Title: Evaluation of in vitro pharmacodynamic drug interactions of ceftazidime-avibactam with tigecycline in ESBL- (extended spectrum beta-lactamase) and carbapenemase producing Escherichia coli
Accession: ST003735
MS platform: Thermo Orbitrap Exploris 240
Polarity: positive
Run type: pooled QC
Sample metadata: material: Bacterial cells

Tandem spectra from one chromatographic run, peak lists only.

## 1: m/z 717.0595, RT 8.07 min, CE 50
mass/charge  abundance
=========================
228.4172     100.00
142.7190     19.93
251.0229     15.08
96.8890      13.95
172.6679     13.85
85.0392      13.64
208.4026     13.17

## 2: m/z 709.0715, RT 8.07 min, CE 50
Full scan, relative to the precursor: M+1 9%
mass/charge  abundance
=========================
416.2085     100.00
387.0103     94.14
114.0990     91.36
179.9849     88.33

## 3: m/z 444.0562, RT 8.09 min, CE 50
mass/charge  abundance
=========================
228.4070     100.00
228.4387     23.51
70.0648      10.86
72.4192      10.36
66.1354      10.35
91.9415      10.22
284.4707     10.14
62.7673      9.83
82.3971      9.69
67.2782      9.50

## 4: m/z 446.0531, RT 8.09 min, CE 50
mass/charge  abundance
=========================
228.4075     100.00
253.0365     52.10
95.4846      51.66
138.1696     50.98
228.4325     49.73
65.4700      41.85

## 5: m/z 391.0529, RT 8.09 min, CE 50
mass/charge  abundance
=========================
228.4327     100.00
228.4004     76.22
101.5739     17.41
51.1149      16.87
98.0424      16.22
65.8077      15.86
55.0999      15.44
135.7359     15.31
54.1965      15.06
387.2738     14.95

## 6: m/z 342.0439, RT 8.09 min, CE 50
mass/charge  abundance
=========================
70.0651      100.00
228.4250     79.15
98.0961      24.58
55.1344      24.05
246.3269     22.67
273.3561     21.48
84.0807      21.46
122.7008     20.65
64.8018      20.14

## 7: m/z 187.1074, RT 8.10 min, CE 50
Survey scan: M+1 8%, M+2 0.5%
mass/charge  abundance
=========================
70.0650      100.00
187.1077     4.18

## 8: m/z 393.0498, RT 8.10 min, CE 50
mass/charge  abundance
=========================
228.4327     100.00
228.4005     75.54
101.9765     20.41
62.7936      18.48
81.2608      18.40
63.4842      18.29
51.9814      17.86

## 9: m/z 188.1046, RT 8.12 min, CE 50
mass/charge  abundance
=========================
70.0650      100.00
71.0683      86.67
48.0391      1.26

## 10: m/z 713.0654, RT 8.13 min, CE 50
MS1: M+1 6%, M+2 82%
mass/charge  abundance
=========================
166.9483     100.00
231.9521     99.12
109.1367     98.24
255.0581     94.24

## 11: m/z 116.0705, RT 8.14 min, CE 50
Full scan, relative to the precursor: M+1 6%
mass/charge  abundance
=========================
70.0650      100.00
116.0705     22.18

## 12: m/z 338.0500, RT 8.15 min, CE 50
mass/charge  abundance
=========================
228.4273     100.00
218.7029     16.41
66.1498      15.19
106.2802     14.66
52.5993      13.66
249.7691     13.33
52.9083      13.05
